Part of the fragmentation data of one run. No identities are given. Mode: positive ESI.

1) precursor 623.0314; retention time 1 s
[540.0068, 100]
[623.0309, 70]
[477.9880, 38]
[415.9698, 27]
[558.0150, 26]
[455.9885, 21]
[475.9978, 18]
[541.0096, 17]
[413.9823, 15]
[269.9400, 14]
[287.9519, 11]
[393.9724, 10]
[204.9732, 10]
[125.9879, 10]
[353.9558, 9]
[248.9783, 9]
[331.9541, 9]
[290.0108, 9]

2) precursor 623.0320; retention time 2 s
[540.0064, 100]
[623.0313, 76]
[477.9926, 35]
[558.0135, 33]
[393.9681, 25]
[331.9521, 22]
[415.9732, 18]
[455.9875, 17]
[541.0101, 16]
[204.9719, 13]
[478.9860, 12]
[457.9839, 11]
[559.0220, 11]
[475.9939, 10]
[351.9623, 8]
[395.9699, 8]
[373.9621, 8]
[349.9543, 7]

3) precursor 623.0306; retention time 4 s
[540.0065, 100]
[623.0326, 82]
[477.9898, 49]
[558.0174, 41]
[393.9695, 30]
[331.9519, 21]
[475.9938, 19]
[541.0076, 13]
[415.9718, 13]
[455.9851, 13]
[395.9762, 13]
[413.9722, 11]
[246.9253, 11]
[411.9863, 11]
[291.9392, 9]
[245.9412, 9]
[457.9790, 9]
[269.9346, 9]

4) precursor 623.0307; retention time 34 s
[540.0043, 100]
[623.0296, 91]
[477.9897, 46]
[558.0177, 39]
[475.9970, 24]
[455.9868, 18]
[541.0060, 17]
[393.9751, 17]
[351.9612, 16]
[413.9745, 15]
[291.9432, 12]
[559.0161, 11]
[456.9906, 10]
[270.9212, 10]
[394.9695, 10]
[480.0036, 10]
[371.9642, 10]
[416.9563, 9]

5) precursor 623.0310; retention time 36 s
[540.0052, 100]
[623.0332, 95]
[558.0154, 66]
[477.9878, 41]
[475.9910, 40]
[455.9879, 36]
[413.9747, 25]
[331.9529, 19]
[558.0810, 16]
[290.9339, 16]
[351.9584, 14]
[393.9763, 13]
[541.0125, 13]
[349.9664, 12]
[457.9810, 12]
[391.9707, 12]
[274.9310, 12]
[520.0002, 12]

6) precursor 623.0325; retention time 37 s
[540.0064, 100]
[623.0312, 65]
[558.0179, 24]
[477.9903, 23]
[455.9918, 18]
[541.0085, 16]
[475.9934, 16]
[413.9758, 15]
[457.9922, 15]
[289.9375, 14]
[415.9712, 13]
[331.9496, 12]
[393.9697, 11]
[414.0150, 10]
[351.9628, 10]
[167.9981, 8]
[207.9569, 8]
[247.9366, 8]

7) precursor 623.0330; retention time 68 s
[623.0321, 100]
[540.0051, 73]
[558.0200, 24]
[477.9895, 21]
[415.9664, 16]
[351.9611, 15]
[475.9935, 14]
[393.9711, 13]
[455.9843, 13]
[125.9926, 12]
[232.9203, 10]
[395.9631, 9]
[391.9758, 9]
[541.0068, 9]
[353.9529, 9]
[309.9646, 8]
[373.9635, 8]
[540.0534, 8]

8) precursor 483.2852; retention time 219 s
[215.1389, 100]
[423.0563, 20]
[174.1337, 18]
[309.2079, 18]
[241.1280, 17]
[98.0558, 17]
[204.0558, 17]
[252.1000, 16]
[138.0513, 16]
[216.1387, 16]
[129.1039, 15]
[195.0925, 15]
[314.1385, 15]
[409.2680, 15]
[313.1879, 15]
[440.2509, 15]
[187.1011, 15]
[406.0904, 15]

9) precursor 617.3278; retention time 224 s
[393.9730, 100]
[540.0065, 66]
[183.1474, 65]
[86.0965, 50]
[413.9757, 47]
[287.9458, 43]
[412.9041, 43]
[360.8689, 43]
[82.9315, 41]
[477.9991, 41]
[405.2189, 40]
[440.0312, 40]
[321.1422, 38]
[211.1424, 38]
[368.2357, 38]
[205.9825, 36]
[337.1133, 36]
[359.1528, 36]

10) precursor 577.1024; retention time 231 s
[429.0298, 100]
[430.0376, 40]
[447.0400, 38]
[411.0145, 26]
[393.0122, 25]
[431.0338, 20]
[486.0598, 19]
[405.9739, 18]
[485.0635, 17]
[214.1211, 17]
[485.1010, 17]
[430.1096, 16]
[396.8936, 16]
[398.4753, 15]
[411.0566, 15]
[171.1093, 14]
[484.2608, 14]
[354.9949, 14]

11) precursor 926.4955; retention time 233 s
[922.0094, 100]
[923.0115, 72]
[924.0073, 48]
[922.1516, 15]
[922.1050, 14]
[197.1274, 11]
[828.4279, 11]
[923.1343, 11]
[926.5010, 11]
[843.5436, 11]
[272.1171, 10]
[763.6851, 9]
[439.9941, 9]
[211.0951, 9]
[520.0016, 9]
[308.2230, 8]
[745.8384, 8]
[683.3948, 8]

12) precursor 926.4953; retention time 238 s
[922.0102, 100]
[923.0120, 72]
[926.4894, 17]
[584.3304, 13]
[924.0105, 11]
[505.7719, 7]
[167.0385, 7]
[836.9233, 7]
[255.1265, 6]
[455.7482, 6]
[761.8956, 6]
[212.9245, 6]
[344.1873, 6]
[666.0040, 6]
[818.5199, 6]
[554.3486, 6]
[921.8785, 6]
[134.9994, 5]

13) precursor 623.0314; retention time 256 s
[540.0062, 100]
[623.0321, 80]
[558.0185, 41]
[477.9853, 33]
[415.9825, 18]
[393.9693, 17]
[333.9506, 16]
[416.9515, 16]
[475.9948, 16]
[457.9805, 15]
[455.9839, 14]
[413.9841, 13]
[541.0123, 12]
[351.9599, 11]
[391.9771, 11]
[191.9646, 11]
[395.9736, 9]
[292.9325, 8]

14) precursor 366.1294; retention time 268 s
[160.0421, 100]
[106.0642, 39]
[201.0650, 36]
[173.0712, 23]
[146.0573, 21]
[114.0365, 20]
[98.0598, 16]
[178.0821, 15]
[259.0707, 14]
[207.1055, 13]
[334.0880, 13]
[333.0910, 12]
[200.0479, 12]
[161.0480, 11]
[218.9211, 11]
[89.0412, 11]
[87.0250, 11]
[247.0754, 11]

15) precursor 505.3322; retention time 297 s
[505.3344, 100]
[131.0005, 19]
[240.9088, 12]
[283.9728, 12]
[304.9972, 12]
[149.0081, 11]
[135.1032, 11]
[321.2065, 11]
[350.7901, 11]
[356.9300, 11]
[156.0272, 11]
[298.9443, 11]
[316.9246, 11]
[377.2546, 10]
[341.0924, 10]
[415.2769, 10]
[359.2509, 10]
[84.0796, 10]

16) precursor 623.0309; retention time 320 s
[623.0316, 100]
[540.0070, 91]
[477.9910, 78]
[455.9863, 47]
[475.9939, 35]
[351.9554, 27]
[331.9578, 25]
[478.9954, 23]
[413.9762, 22]
[558.0266, 22]
[393.9714, 21]
[457.9877, 16]
[559.0220, 16]
[541.0113, 15]
[414.9721, 14]
[290.0059, 14]
[269.9409, 14]
[372.9481, 14]

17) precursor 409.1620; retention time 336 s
[409.1611, 100]
[289.1087, 12]
[147.1151, 10]
[261.1079, 8]
[88.0386, 8]
[119.0944, 8]
[202.1039, 8]
[296.8824, 8]
[95.0847, 8]
[307.0375, 7]
[275.1191, 7]
[301.2827, 7]
[184.0770, 7]
[147.0813, 6]
[379.1412, 6]
[179.1267, 6]
[203.1084, 6]
[235.0061, 6]

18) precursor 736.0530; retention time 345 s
[644.0162, 100]
[645.0222, 21]
[290.0514, 17]
[502.7807, 16]
[115.0466, 14]
[679.0922, 14]
[204.0841, 13]
[209.1156, 13]
[357.1931, 13]
[223.0580, 13]
[645.0710, 13]
[382.1935, 12]
[601.2756, 12]
[597.3339, 12]
[734.3898, 12]
[359.7410, 11]
[173.0781, 11]
[403.1314, 11]

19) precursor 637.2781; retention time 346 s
[311.2567, 100]
[453.1940, 16]
[472.8416, 15]
[209.1498, 15]
[408.2000, 15]
[174.0838, 14]
[319.1967, 14]
[369.0300, 13]
[135.1101, 12]
[111.0773, 12]
[155.0875, 12]
[376.9728, 11]
[465.1274, 11]
[96.0895, 11]
[316.8995, 11]
[434.9299, 10]
[543.1400, 10]
[568.5204, 9]

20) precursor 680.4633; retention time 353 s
[680.4650, 100]
[622.0223, 27]
[198.9739, 21]
[102.0905, 18]
[149.0114, 17]
[213.1101, 16]
[358.9987, 15]
[325.1232, 14]
[637.0436, 14]
[439.0939, 14]
[144.9459, 14]
[483.8629, 13]
[151.0079, 13]
[376.2593, 13]
[131.0002, 13]
[229.0804, 12]
[154.1236, 12]
[561.2451, 12]

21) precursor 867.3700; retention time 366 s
[453.1672, 100]
[454.1699, 34]
[455.1649, 10]
[437.1945, 8]
[438.1990, 6]
[326.4005, 3]
[238.7540, 3]
[456.1524, 3]
[249.8170, 3]
[364.3404, 3]
[136.0847, 3]
[120.0879, 2]
[323.1298, 2]
[456.8819, 2]
[697.1813, 2]
[264.3139, 2]
[279.1299, 2]
[355.1411, 2]

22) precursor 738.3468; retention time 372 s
[437.1913, 100]
[438.1923, 29]
[439.1917, 28]
[644.0092, 21]
[324.1434, 12]
[184.0727, 12]
[87.9174, 11]
[192.1109, 11]
[453.1927, 10]
[499.0438, 10]
[645.0167, 10]
[277.0680, 9]
[320.7793, 9]
[184.0932, 9]
[401.2300, 9]
[298.0103, 9]
[426.7688, 9]
[415.1981, 9]

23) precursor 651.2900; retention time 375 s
[325.2692, 100]
[326.2748, 23]
[155.0082, 20]
[211.0391, 19]
[229.0494, 14]
[325.3185, 12]
[291.0039, 12]
[545.1893, 11]
[125.0947, 11]
[230.0500, 11]
[226.0784, 11]
[233.2223, 11]
[337.2301, 11]
[149.1375, 10]
[218.8796, 10]
[649.4501, 9]
[430.6867, 9]
[209.0810, 9]

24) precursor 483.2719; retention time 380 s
[311.2567, 100]
[135.1170, 17]
[93.0690, 14]
[111.0772, 13]
[246.9876, 13]
[256.0255, 13]
[313.2597, 12]
[119.0812, 12]
[184.0716, 12]
[362.1766, 12]
[120.0202, 11]
[123.0774, 11]
[352.0270, 11]
[118.0682, 11]
[137.0928, 10]
[441.0116, 10]
[481.3427, 10]
[86.0983, 10]

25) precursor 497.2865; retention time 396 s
[184.0733, 100]
[124.9998, 17]
[325.2748, 16]
[86.0946, 13]
[313.2697, 9]
[185.0749, 8]
[326.2771, 6]
[186.0834, 5]
[125.0879, 5]
[98.9846, 5]
[79.9252, 5]
[129.1354, 5]
[195.0034, 5]
[233.2235, 5]
[142.9733, 5]
[494.2101, 5]
[327.3200, 5]
[176.9965, 5]

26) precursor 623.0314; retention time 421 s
[623.0284, 100]
[540.0078, 77]
[477.9897, 50]
[455.9864, 27]
[415.9738, 25]
[558.0156, 25]
[475.9964, 22]
[265.0105, 17]
[443.2424, 16]
[283.0152, 16]
[494.0001, 13]
[341.3012, 12]
[311.9542, 11]
[411.9879, 11]
[456.9770, 10]
[289.9415, 10]
[331.9567, 10]
[541.0050, 9]

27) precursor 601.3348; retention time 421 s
[341.3057, 100]
[155.0124, 38]
[342.3107, 35]
[89.0550, 17]
[81.0720, 16]
[248.1139, 16]
[144.0760, 15]
[173.0206, 15]
[335.0728, 14]
[267.2887, 13]
[587.5698, 13]
[482.2286, 13]
[239.1472, 13]
[58.0045, 12]
[81.0326, 12]
[141.1609, 12]
[216.1269, 12]
[267.2628, 12]

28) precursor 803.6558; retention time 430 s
[184.0723, 100]
[185.0753, 17]
[174.0446, 12]
[662.6227, 10]
[274.2002, 9]
[487.0123, 9]
[374.2534, 8]
[167.0463, 8]
[468.1983, 8]
[705.5574, 8]
[457.1584, 8]
[662.6585, 8]
[691.6501, 8]
[742.0382, 8]
[293.2053, 7]
[523.3299, 7]
[712.3322, 7]
[661.6023, 7]

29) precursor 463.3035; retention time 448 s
[463.3005, 100]
[130.0859, 11]
[288.1111, 11]
[377.1926, 11]
[337.1606, 11]
[198.8613, 10]
[308.3016, 10]
[266.0258, 10]
[96.0485, 10]
[116.0701, 9]
[149.0210, 9]
[382.1737, 9]
[373.1267, 9]
[309.2914, 9]
[124.0939, 8]
[296.1287, 8]
[248.0603, 8]
[212.0925, 7]

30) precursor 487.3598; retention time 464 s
[487.3597, 100]
[173.0963, 13]
[123.1127, 13]
[137.0580, 13]
[223.2182, 13]
[203.9278, 11]
[225.1021, 11]
[190.0937, 11]
[197.0156, 11]
[433.2937, 11]
[436.2822, 11]
[109.0232, 11]
[148.0568, 11]
[188.0246, 10]
[445.2715, 10]
[472.4222, 10]
[397.0161, 9]
[264.2651, 8]

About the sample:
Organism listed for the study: Homo sapiens
MS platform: maXis
Preparation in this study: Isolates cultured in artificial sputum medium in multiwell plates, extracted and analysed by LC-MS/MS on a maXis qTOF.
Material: culture
Medium: artificial sputum medium
Study: CF Strains ASM Media
Tags: Cystic Fibrosis, isolates, pathogen
